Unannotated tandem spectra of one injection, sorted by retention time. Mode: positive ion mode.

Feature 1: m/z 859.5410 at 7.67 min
Ion m/z: 128.955; 135.002; 293.233; 859.542
Relative: 15; 36; 16; 999

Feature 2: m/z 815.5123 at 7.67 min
Ion m/z: 135.004; 184.072; 815.514
Relative: 26; 13; 999

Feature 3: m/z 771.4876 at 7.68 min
Ion m/z: 771.351; 771.487
Relative: 12; 999

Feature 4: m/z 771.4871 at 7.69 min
Ion m/z: 135.003; 769.403; 771.488
Relative: 7; 5; 999

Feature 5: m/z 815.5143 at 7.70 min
Ion m/z: 135.002; 184.071; 207.370; 815.515
Relative: 10; 19; 14; 999

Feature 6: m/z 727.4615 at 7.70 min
Ion m/z: 727.461
Relative: 999

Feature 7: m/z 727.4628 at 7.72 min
Ion m/z: 344.903; 727.461
Relative: 5; 999

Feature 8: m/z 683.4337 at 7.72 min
Ion m/z: 135.005; 683.436
Relative: 9; 999

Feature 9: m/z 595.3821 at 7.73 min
Ion m/z: 199.091; 595.381
Relative: 12; 999

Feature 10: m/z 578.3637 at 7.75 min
Ion m/z: 129.100; 136.075; 157.129; 575.857; 578.363
Relative: 20; 24; 25; 17; 999

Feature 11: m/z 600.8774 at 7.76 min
Ion m/z: 129.102; 157.133; 597.387; 598.390; 600.879
Relative: 95; 68; 534; 218; 999

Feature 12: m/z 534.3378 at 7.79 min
Ion m/z: 89.065; 262.915; 534.338
Relative: 33; 42; 999

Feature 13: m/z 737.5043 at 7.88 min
Ion m/z: 140.069; 737.503
Relative: 25; 999

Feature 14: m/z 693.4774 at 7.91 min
Ion m/z: 135.003; 693.476
Relative: 27; 999

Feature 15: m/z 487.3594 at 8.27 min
Ion m/z: 135.005; 169.087; 375.168; 487.357
Relative: 83; 58; 194; 999

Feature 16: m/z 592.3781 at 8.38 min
Ion m/z: 135.002; 589.385; 589.429; 592.380
Relative: 79; 49; 36; 999

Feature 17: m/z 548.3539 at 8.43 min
Ion m/z: 95.084; 548.350
Relative: 45; 999

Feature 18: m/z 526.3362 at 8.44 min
Ion m/z: 135.002; 235.127; 523.594; 526.337
Relative: 77; 40; 63; 999

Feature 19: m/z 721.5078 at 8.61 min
Ion m/z: 135.003; 184.073; 721.508
Relative: 46; 37; 999

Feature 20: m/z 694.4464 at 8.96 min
Ion m/z: 184.070; 311.292; 691.498; 692.500; 694.439
Relative: 65; 43; 999; 308; 52

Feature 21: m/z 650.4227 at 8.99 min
Ion m/z: 184.071; 647.470; 648.364; 648.476; 650.423
Relative: 67; 999; 49; 413; 419

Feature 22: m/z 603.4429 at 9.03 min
Ion m/z: 135.003; 601.444; 603.444
Relative: 74; 47; 999

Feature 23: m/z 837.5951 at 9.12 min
Ion m/z: 778.608; 837.592
Relative: 53; 999

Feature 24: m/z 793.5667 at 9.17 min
Ion m/z: 135.003; 184.072; 605.567; 606.557; 793.565
Relative: 27; 40; 35; 27; 999

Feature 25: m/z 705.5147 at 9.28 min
Ion m/z: 184.073; 705.514
Relative: 40; 999

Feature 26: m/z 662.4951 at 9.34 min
Ion m/z: 140.070; 195.099; 311.291; 662.491
Relative: 226; 146; 593; 999

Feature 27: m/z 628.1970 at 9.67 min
Ion m/z: 149.043; 223.063; 225.042; 266.997; 281.050; 282.052; 285.007; 299.059; 355.066; 356.070; 357.064; 359.025; 371.098; 625.032
Relative: 136; 467; 304; 212; 249; 140; 150; 495; 999; 351; 261; 195; 208; 138

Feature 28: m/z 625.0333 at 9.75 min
Ion m/z: 331.951; 393.970; 413.974; 415.971; 455.986; 475.992; 477.988; 540.005; 541.010; 558.017; 622.028; 623.032
Relative: 11; 22; 16; 14; 18; 25; 42; 110; 15; 32; 999; 170

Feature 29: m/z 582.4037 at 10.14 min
Ion m/z: 123.043; 137.056; 164.080; 184.887; 189.050; 221.111; 558.016; 579.671; 580.609; 580.682; 582.404
Relative: 63; 65; 51; 136; 61; 61; 82; 236; 75; 53; 999

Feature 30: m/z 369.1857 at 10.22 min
Ion m/z: 179.066; 181.085; 183.063; 184.887; 237.111
Relative: 573; 838; 538; 999; 691

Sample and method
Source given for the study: food metagenome
Instrument: maXis
Preparation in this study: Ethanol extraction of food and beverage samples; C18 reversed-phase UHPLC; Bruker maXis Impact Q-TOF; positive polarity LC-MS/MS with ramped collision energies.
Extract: ethanol
Material: food and beverage
Method: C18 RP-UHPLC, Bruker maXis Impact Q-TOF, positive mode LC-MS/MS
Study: Global Foodomics dataset 3500
Keywords: food
MassIVE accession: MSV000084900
